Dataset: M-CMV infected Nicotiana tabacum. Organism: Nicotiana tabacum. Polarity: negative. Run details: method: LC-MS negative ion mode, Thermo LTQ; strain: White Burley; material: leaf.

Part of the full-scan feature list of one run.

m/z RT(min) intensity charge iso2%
501.0 2.78 1.1e3 - -
251.2 2.78 8.8e2 - -
670.3 2.78 8.0e2 1 -
472.4 2.78 3.2e3 1 13
358.3 2.78 6.2e2 - -
749.2 2.79 1.6e3 - -
441.1 2.79 1.4e3 - -
250.2 2.79 1.1e3 - -
272.5 2.79 6.5e2 - -
462.3 2.80 9.0e2 - -
539.3 2.80 8.9e2 - -
395.0 2.80 8.2e2 - -
548.2 2.80 7.0e2 - -
399.4 2.80 6.7e2 - -
463.3 2.80 6.5e2 - -
675.3 2.80 5.7e2 1 -
86.3 2.81 1.7e3 - -
403.0 2.81 1.6e3 1 -
547.1 2.81 1.0e3 - -
399.0 2.81 6.6e2 - -
369.2 2.81 6.3e2 - -
398.0 2.81 6.3e2 - -
377.0 2.81 6.1e2 1 -
515.0 2.82 4.7e3 1 -
250.5 2.82 2.0e3 - -
698.1 2.82 1.6e3 1 -
192.3 2.82 1.6e3 - -
467.3 2.82 1.2e3 - -
514.2 2.82 6.9e2 - -
444.2 2.82 6.9e2 - -
329.1 2.83 1.9e3 1 -
835.2 2.83 1.2e3 - -
372.7 2.83 8.9e2 - -
360.1 2.83 7.3e2 - -
767.0 2.83 2.0e3 1 -
203.1 2.83 2.0e3 - -
549.1 2.83 1.5e3 - -
329.0 2.83 1.2e3 - -
537.1 2.84 1.9e3 - -
667.2 2.84 8.3e2 - -
536.3 2.85 7.4e2 - -
412.3 2.85 6.3e2 - -
474.0 2.86 1.9e3 1 -
807.2 2.86 1.6e3 1 15
702.3 2.86 1.2e3 - -
413.3 2.86 6.4e2 - -
258.6 2.86 6.1e2 - -
556.3 2.86 5.9e2 - -
472.3 2.87 1.8e3 - -
429.2 2.87 1.2e3 - -
447.2 2.87 1.2e3 - -
498.1 2.87 9.5e2 - -
925.1 2.87 8.9e2 1 -
314.5 2.87 7.3e2 - -
316.9 2.87 6.3e2 - -
836.9 2.88 4.3e3 1 -
499.0 2.88 1.3e3 - -
793.3 2.88 1.2e3 1 -
784.1 2.88 1.2e3 1 -
408.9 2.88 1.1e3 - -
392.1 2.88 7.6e2 - -
515.2 2.88 6.1e2 - -
372.4 2.88 5.9e2 - -
405.2 2.88 2.4e3 - -
370.0 2.88 9.1e2 - -
714.3 2.88 9.0e2 - -
371.1 2.88 7.4e2 - -
386.4 2.89 3.8e3 - -
229.2 2.89 2.8e3 - -
299.1 2.89 1.6e3 - -
430.2 2.89 1.1e3 - -
451.3 2.89 8.6e2 - -
448.5 2.89 8.1e2 - -
836.4 2.89 6.6e2 - -
654.4 2.89 6.5e2 - -
530.5 2.89 6.4e2 - -
492.2 2.89 6.3e2 - -
431.0 2.90 2.7e3 1 -
450.2 2.90 1.6e3 - -
342.7 2.90 1.2e3 - -
853.4 2.90 9.0e2 - -
538.3 2.90 9.0e2 - -
425.2 2.90 8.8e2 - -
426.2 2.90 7.4e2 - -
466.3 2.90 6.6e2 - -
708.4 2.91 1.3e3 1 -
724.3 2.91 7.3e2 - -
648.2 2.91 6.8e2 - -
493.4 2.92 2.2e3 1 -
563.1 2.92 1.8e3 - -
329.2 2.92 1.4e3 - -
442.2 2.92 1.1e3 - -
449.3 2.92 9.6e2 - -
373.2 2.92 3.6e3 1 -
385.2 2.92 3.3e3 - -
389.2 2.92 3.0e3 1 -
586.2 2.92 2.1e3 - -
415.3 2.92 2.1e3 - -
698.3 2.92 1.9e3 - -
305.3 2.92 1.8e3 - -
